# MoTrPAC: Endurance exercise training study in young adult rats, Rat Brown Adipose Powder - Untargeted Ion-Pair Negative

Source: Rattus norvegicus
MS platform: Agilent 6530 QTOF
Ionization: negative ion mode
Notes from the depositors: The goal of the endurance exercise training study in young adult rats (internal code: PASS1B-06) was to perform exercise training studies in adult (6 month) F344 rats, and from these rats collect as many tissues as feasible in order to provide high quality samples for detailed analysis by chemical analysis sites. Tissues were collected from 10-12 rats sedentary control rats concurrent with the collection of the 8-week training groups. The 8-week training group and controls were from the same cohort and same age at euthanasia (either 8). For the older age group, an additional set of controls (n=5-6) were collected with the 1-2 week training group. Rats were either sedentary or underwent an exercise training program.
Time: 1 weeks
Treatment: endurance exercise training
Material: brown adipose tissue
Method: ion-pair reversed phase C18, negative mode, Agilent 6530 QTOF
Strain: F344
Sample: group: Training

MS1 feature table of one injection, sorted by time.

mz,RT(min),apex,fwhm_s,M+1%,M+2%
115.921,5.74,4.5e3,14,-,-
145.015,5.74,4.1e3,7,-,-
554.984,5.74,3.4e3,7,-,-
557.008,5.74,3.3e3,7,-,-
483.952,5.74,2.4e3,10,-,-
615.004,5.74,2.2e3,8,-,-
563.951,5.74,2.2e3,7,-,-
124.008,5.74,2.1e3,10,-,-
99.926,5.76,4.1e3,38,-,-
563.034,5.76,2.4e3,8,-,-
131.946,5.76,2.3e3,14,-,-
365.920,5.81,5.8e3,10,-,-
251.975,5.81,5.4e3,11,-,-
447.923,5.81,2.6e3,8,-,-
340.996,5.81,2.0e3,10,-,-
392.968,5.82,2.2e3,9,-,-
171.945,5.82,2.1e3,8,-,-
211.960,5.84,2.9e3,12,-,-
392.963,5.84,2.8e3,15,-,-
367.917,5.84,2.5e3,10,-,-
416.983,5.84,2.0e3,7,-,-
209.964,5.86,2.1e3,12,-,-
119.036,5.89,5.2e3,4,-,-
61.990,5.89,2.2e3,4,-,-
308.100,5.91,7.4e3,7,13,-
102.977,5.91,6.9e3,10,-,-
327.047,5.91,3.7e3,4,-,-
554.150,5.91,2.3e3,4,-,-
344.970,5.92,8.0e3,4,-,-
437.071,5.92,2.4e3,4,-,-
185.013,5.92,2.1e3,5,-,-
591.179,5.92,2.0e3,4,-,-
401.057,5.94,3.3e3,4,-,-
228.946,5.94,3.2e3,8,-,-
343.018,5.94,3.0e3,5,-,-
383.048,5.94,2.0e3,9,-,-
316.035,5.96,1.0e4,4,12,-
888.630,5.96,9.7e3,4,7,-
680.045,5.96,8.7e3,4,19,-
147.030,5.96,7.9e3,9,-,-
759.725,5.96,7.4e3,3,12,-
129.020,5.96,6.2e3,6,-,-
790.654,5.96,6.1e3,3,-,-
209.031,5.96,6.0e3,9,-,-
87.010,5.96,5.8e3,7,-,-
737.743,5.96,4.8e3,3,-,-
857.702,5.96,4.1e3,5,-,-
57.036,5.96,2.4e3,6,-,-
986.610,5.96,2.4e3,5,-,-
641.769,5.96,2.1e3,4,-,-
544.798,5.97,4.9e3,5,-,-
198.919,5.97,4.2e3,7,-,-
586.855,5.97,3.9e3,4,-,-
163.025,5.97,2.4e3,5,-,-
512.834,5.97,2.3e3,4,-,-
488.878,5.99,8.8e3,6,-,-
446.820,5.99,7.0e3,6,-,-
618.162,5.99,6.6e3,4,-,-
510.860,5.99,4.5e3,4,-,-
716.138,5.99,4.1e3,4,-,-
590.097,5.99,3.4e3,4,-,-
860.709,5.99,3.1e3,5,-,-
642.774,5.99,2.8e3,5,-,-
101.025,5.99,2.7e3,5,-,-
448.815,5.99,2.3e3,7,-,-
842.737,6.01,9.0e3,5,-,-
428.848,6.01,7.8e3,9,-,-
728.795,6.01,6.8e3,4,-,-
762.732,6.01,5.2e3,5,-,-
800.003,6.01,3.7e3,7,-,-
836.097,6.01,3.6e3,5,-,-
664.757,6.01,3.4e3,6,-,-
346.296,6.01,3.1e3,5,-,-
322.827,6.01,2.9e3,4,-,-
764.729,6.01,2.7e3,5,-,-
934.074,6.01,2.5e3,4,-,-
330.873,6.01,2.2e3,10,-,-
566.779,6.01,2.1e3,5,-,-
956.678,6.01,2.1e3,7,-,-
1017.958,6.01,2.0e3,6,-,-
980.668,6.01,2.0e3,6,-,-
1054.033,6.01,2.0e3,4,-,-
646.784,6.02,7.3e3,6,-,-
611.145,6.02,3.7e3,16,39,24
388.065,6.02,3.3e3,4,-,-
848.753,6.02,2.9e3,4,-,-
882.693,6.02,2.7e3,5,-,-
750.775,6.04,5.8e3,6,-,-
864.719,6.04,5.3e3,6,-,-
336.887,6.04,3.3e3,11,-,-
962.695,6.04,3.2e3,5,-,-
456.011,6.06,9.7e3,13,32,65
434.864,6.06,7.5e3,7,-,-
652.800,6.06,5.8e3,6,-,-
766.742,6.06,4.1e3,6,-,-
957.970,6.06,3.9e3,20,-,-
548.807,6.06,3.7e3,8,-,-
99.926,6.06,3.2e3,14,-,-
668.764,6.06,2.6e3,10,-,-
554.823,6.06,2.4e3,9,-,-
870.736,6.06,2.2e3,6,-,-
886.701,6.06,2.0e3,5,-,-
272.794,6.06,2.0e3,12,-,-
132.901,6.07,8.3e3,14,-,-
137.892,6.07,6.2e3,14,-,-
401.946,6.09,6.6e3,12,-,-
400.950,6.09,3.7e3,14,-,-
450.831,6.09,2.3e3,12,-,-
138.892,6.11,2.6e3,7,-,-
399.949,6.14,9.4e3,13,-,-
270.797,6.14,2.5e3,13,-,-
402.947,6.16,2.9e3,12,-,-
438.942,6.16,2.7e3,11,45,46
74.941,6.16,2.0e3,13,-,-
155.866,6.17,2.9e3,14,-,-
955.972,6.19,8.8e3,20,30,-
153.869,6.19,3.8e3,14,-,-
72.944,6.21,7.8e3,15,-,-
436.944,6.21,4.1e3,10,-,-
476.958,6.22,5.0e3,3,-,-
498.940,6.22,2.5e3,4,-,-
596.918,6.22,2.2e3,4,-,-
736.987,6.24,3.3e3,8,-,-
199.002,6.27,6.2e3,6,-,-
1039.111,6.27,5.6e3,4,35,-
598.992,6.27,4.8e3,7,-,-
592.976,6.27,4.3e3,6,-,-
710.220,6.27,2.0e3,6,-,-
1077.060,6.29,8.2e3,5,30,-
316.981,6.29,7.9e3,6,-,-
78.960,6.29,7.7e3,6,-,-
915.006,6.29,7.5e3,6,20,10
525.073,6.29,7.1e3,5,-,-
899.039,6.29,5.4e3,7,24,-
654.977,6.29,5.2e3,7,21,-
1181.051,6.29,4.9e3,7,27,17
1175.036,6.29,4.9e3,6,27,-
557.002,6.29,4.3e3,6,-,-
1197.018,6.29,4.2e3,7,45,-
758.970,6.29,4.1e3,8,-,-
1099.042,6.29,3.9e3,6,47,-
318.978,6.29,3.6e3,6,-,-
752.954,6.29,2.9e3,8,-,-
138.980,6.29,2.6e3,7,-,-
1012.984,6.29,2.4e3,8,-,-
386.902,6.29,2.1e3,4,-,-
1191.110,6.29,2.0e3,4,-,-
378.982,6.30,9.2e3,8,9,-
341.026,6.30,8.4e3,5,-,-
217.004,6.30,7.5e3,5,-,-
660.993,6.30,5.6e3,8,21,13
160.962,6.30,5.0e3,6,-,-
936.989,6.30,4.5e3,6,30,-
943.005,6.30,3.6e3,5,-,-
236.947,6.30,3.6e3,7,-,-
220.984,6.30,3.3e3,4,-,-
1034.964,6.30,3.3e3,7,-,-
59.014,6.30,3.1e3,5,-,-
839.014,6.30,2.9e3,5,30,-
1019.000,6.30,2.9e3,8,31,-
1040.980,6.30,2.9e3,7,22,-
1105.057,6.30,2.7e3,6,-,-
346.296,6.30,2.6e3,6,-,-
299.007,6.30,2.3e3,5,-,-
774.936,6.30,2.3e3,8,-,-
492.925,6.30,2.2e3,9,-,-
881.004,6.30,2.1e3,6,-,-
204.965,6.32,2.0e3,3,-,-
247.014,6.34,4.6e3,4,-,-
1010.027,6.40,6.8e3,8,28,-
647.031,6.40,3.0e3,8,-,-
128.035,6.42,4.6e3,7,-,-
477.034,6.42,4.0e3,11,-,-
406.318,6.42,3.6e3,10,39,-
277.025,6.45,9.4e3,7,-,-
313.052,6.45,8.7e3,7,-,-
483.050,6.45,7.0e3,8,21,-
346.991,6.45,6.3e3,5,-,-
325.008,6.45,3.8e3,6,-,-
531.063,6.45,3.0e3,5,-,-
459.004,6.45,2.9e3,4,-,-
437.022,6.45,2.9e3,8,-,-
425.066,6.45,2.7e3,6,-,-
589.048,6.45,2.6e3,5,-,-
240.050,6.45,2.3e3,5,-,-
422.059,6.45,2.1e3,5,-,-
359.027,6.47,7.3e3,7,-,-
389.038,6.47,6.7e3,6,18,-
314.981,6.47,4.8e3,6,-,-
471.040,6.47,3.0e3,6,-,-
501.051,6.47,2.8e3,5,-,-
395.055,6.47,2.6e3,4,-,-
539.005,6.47,2.5e3,7,-,-
365.043,6.47,2.4e3,10,-,-
387.006,6.47,2.0e3,11,-,-
247.014,6.49,9.9e3,9,-,-
426.994,6.49,4.7e3,5,-,-
428.994,6.49,3.7e3,9,-,-
336.963,6.49,3.7e3,6,-,-
441.030,6.49,3.5e3,7,-,-
320.996,6.49,3.2e3,6,-,-
444.959,6.49,3.2e3,9,-,-
448.977,6.49,2.6e3,6,-,-
342.979,6.49,2.6e3,4,-,-
206.962,6.49,2.4e3,10,-,-
376.919,6.49,2.3e3,6,-,-
354.936,6.49,2.2e3,7,-,-
329.017,6.50,7.2e3,8,-,-
204.966,6.50,6.6e3,8,-,-
171.028,6.50,6.2e3,7,-,-
306.951,6.50,4.3e3,9,-,-
368.971,6.50,4.2e3,8,-,-
286.969,6.50,4.1e3,8,-,-
411.020,6.50,3.9e3,10,-,-
146.983,6.50,3.8e3,13,-,-
453.036,6.50,2.9e3,11,-,-
405.003,6.50,2.5e3,8,-,-
208.984,6.50,2.5e3,12,-,-
450.975,6.50,2.5e3,9,-,-
493.022,6.50,2.3e3,6,-,-
335.033,6.50,2.2e3,7,-,-
396.984,6.50,2.2e3,7,-,-
981.021,6.50,2.0e3,13,-,-
417.034,6.50,2.0e3,12,-,-
371.002,6.52,3.9e3,5,-,-
480.986,6.52,2.9e3,8,-,-
287.050,6.52,2.8e3,7,-,-
264.904,6.52,2.6e3,11,-,-
484.976,6.52,2.4e3,11,-,-
229.012,6.54,7.4e3,7,-,-
398.981,6.54,5.4e3,14,-,-
346.297,6.54,4.8e3,16,-,-
422.998,6.54,4.5e3,5,-,-
311.015,6.54,4.0e3,7,-,-
328.939,6.54,3.3e3,7,-,-
474.966,6.54,2.9e3,14,-,-
440.953,6.54,2.4e3,8,-,-
312.970,6.54,2.3e3,7,-,-
446.954,6.54,2.3e3,9,-,-
414.945,6.54,2.1e3,16,-,-
276.941,6.55,6.6e3,13,-,-
388.956,6.55,4.2e3,9,-,-
408.989,6.55,3.2e3,9,-,-
499.000,6.55,3.1e3,6,-,-
401.046,6.55,2.9e3,6,-,-
506.959,6.55,2.8e3,7,-,-
611.144,6.55,2.7e3,21,-,-
416.980,6.55,2.5e3,9,-,-
489.042,6.57,1.0e4,8,20,-
511.025,6.57,4.5e3,10,-,-
282.958,6.57,4.4e3,13,-,-
236.948,6.57,4.0e3,14,-,-
490.994,6.57,3.7e3,12,-,-
387.014,6.57,3.6e3,7,-,-
266.959,6.57,3.4e3,17,-,-
460.979,6.57,3.1e3,11,-,-
160.962,6.57,2.8e3,14,-,-
482.969,6.57,2.4e3,14,-,-
609.001,6.57,2.4e3,7,-,-
492.936,6.57,2.0e3,6,-,-
316.980,6.59,8.8e3,16,-,-
571.043,6.59,6.8e3,6,-,-
476.956,6.59,4.9e3,12,-,-
555.084,6.59,3.8e3,6,-,-
318.975,6.59,3.8e3,15,-,-
400.968,6.59,3.5e3,9,-,-
831.074,6.59,3.5e3,5,-,-
194.939,6.59,3.4e3,11,-,-
393.018,6.59,3.2e3,9,-,-
936.987,6.59,3.0e3,6,-,-
262.994,6.59,2.9e3,4,-,-
436.942,6.59,2.9e3,13,-,-
404.973,6.59,2.9e3,13,-,-
669.018,6.59,2.7e3,5,-,-
469.010,6.59,2.7e3,13,-,-
242.964,6.59,2.5e3,14,-,-
676.955,6.59,2.3e3,8,-,-
853.056,6.59,2.2e3,5,-,-
579.073,6.59,2.1e3,5,-,-
640.958,6.59,2.0e3,8,-,-
823.046,6.60,9.6e3,6,18,-
563.018,6.60,8.1e3,6,-,-
639.010,6.60,7.3e3,7,25,-
807.083,6.60,6.9e3,6,-,-
200.955,6.60,6.8e3,10,-,-
190.973,6.60,6.6e3,7,-,-
829.066,6.60,4.8e3,6,-,-
921.020,6.60,4.5e3,7,35,-
557.004,6.60,4.0e3,5,-,-
1083.073,6.60,3.7e3,5,-,-
645.027,6.60,3.5e3,7,-,-
385.001,6.60,3.5e3,8,-,-
598.986,6.60,3.4e3,9,-,-
569.037,6.60,3.4e3,5,-,-
287.024,6.60,3.1e3,9,-,-
377.055,6.60,3.1e3,5,-,-
1105.054,6.60,3.0e3,5,-,-
272.976,6.60,2.9e3,12,-,-
1040.978,6.60,2.9e3,5,-,-
758.968,6.60,2.7e3,10,-,-
949.023,6.60,2.6e3,7,-,-
1089.095,6.60,2.5e3,4,-,-
1061.090,6.60,2.5e3,4,-,-
682.973,6.60,2.5e3,6,-,-
817.027,6.60,2.4e3,7,-,-
475.020,6.60,2.4e3,13,-,-
845.031,6.60,2.4e3,7,-,-
524.070,6.60,2.3e3,4,-,-
230.966,6.60,2.2e3,12,-,-
964.992,6.60,2.1e3,6,-,-
660.993,6.62,7.1e3,7,20,-
438.994,6.62,6.2e3,12,-,-
445.009,6.62,5.3e3,10,-,-
364.967,6.62,5.0e3,7,-,-
943.003,6.62,4.4e3,7,-,-
543.095,6.62,4.1e3,5,-,-
283.068,6.62,3.7e3,6,-,-
501.059,6.62,3.3e3,7,-,-
412.953,6.62,3.2e3,9,-,-
780.953,6.62,2.9e3,9,-,-
491.113,6.62,2.8e3,4,-,-
263.036,6.62,2.8e3,4,-,-
654.979,6.62,2.6e3,9,-,-
250.994,6.62,2.4e3,9,-,-
783.070,6.62,2.4e3,4,-,-
958.966,6.62,2.3e3,8,-,-
599.029,6.62,2.3e3,8,-,-
225.064,6.62,2.2e3,4,-,-
507.074,6.62,2.1e3,4,-,-
887.049,6.62,2.1e3,4,-,-
302.989,6.62,2.1e3,15,-,-
379.043,6.64,4.7e3,7,-,-
429.154,6.64,4.4e3,5,-,-
605.047,6.64,3.9e3,6,-,-
261.035,6.64,3.7e3,5,-,-
767.103,6.64,3.4e3,5,-,-
461.046,6.64,3.3e3,11,-,-
315.096,6.64,3.1e3,6,-,-
498.981,6.64,3.1e3,10,-,-
367.088,6.64,3.1e3,6,-,-
505.139,6.64,3.0e3,5,-,-
498.938,6.64,3.0e3,16,-,-
583.060,6.64,3.0e3,7,-,-
407.172,6.64,2.9e3,5,-,-
421.013,6.64,2.7e3,7,-,-
589.078,6.64,2.4e3,5,-,-
499.013,6.64,2.4e3,15,-,-
431.148,6.64,2.3e3,5,-,-
196.896,6.64,2.3e3,17,-,-
409.166,6.64,2.1e3,4,-,-
443.074,6.65,7.0e3,7,-,-
423.024,6.65,5.5e3,9,-,-
249.055,6.65,5.5e3,5,-,-
509.084,6.65,5.4e3,6,-,-
323.040,6.65,4.8e3,7,-,-
340.994,6.65,4.8e3,13,-,-
287.079,6.65,4.7e3,5,-,-
271.037,6.65,4.3e3,4,-,-
445.067,6.65,3.8e3,6,-,-
399.025,6.65,3.7e3,5,-,-
434.948,6.65,2.8e3,6,-,-
191.019,6.65,2.6e3,14,-,-
116.051,6.65,2.5e3,7,-,-
527.011,6.65,2.5e3,11,-,-
301.053,6.65,2.4e3,13,-,-
449.090,6.65,2.4e3,4,-,-
99.926,6.65,2.3e3,16,-,-
481.027,6.65,2.2e3,6,-,-
391.080,6.65,2.2e3,6,-,-
374.960,6.65,2.0e3,15,-,-
130.944,6.67,9.6e3,14,-,-
59.015,6.67,7.7e3,16,-,-
236.971,6.67,5.5e3,19,-,-
374.992,6.67,3.7e3,18,-,-
505.000,6.67,3.4e3,9,-,-
305.023,6.67,3.2e3,15,-,-
100.934,6.67,3.0e3,17,-,-
480.979,6.67,2.9e3,7,-,-
117.929,6.67,2.6e3,16,-,-
520.996,6.69,4.3e3,12,-,-
385.050,6.69,3.5e3,8,-,-
392.964,6.69,2.9e3,15,-,-
456.994,6.69,2.4e3,12,-,-
550.994,6.70,6.7e3,5,-,-
432.980,6.70,5.6e3,10,-,-
475.001,6.70,4.4e3,4,-,-
514.983,6.70,3.9e3,6,-,-
397.079,6.70,3.8e3,4,-,-
421.069,6.70,3.6e3,4,-,-
417.010,6.70,3.6e3,8,-,-
390.932,6.70,2.6e3,9,-,-
484.958,6.72,1.0e4,8,-,-
328.996,6.72,9.7e3,9,-,-
274.992,6.72,9.2e3,11,-,-
713.049,6.72,6.3e3,5,-,-
290.965,6.72,6.0e3,10,-,-
647.015,6.72,5.9e3,6,-,-
335.012,6.72,4.9e3,10,-,-
283.020,6.72,3.9e3,10,-,-
641.001,6.72,3.8e3,6,-,-
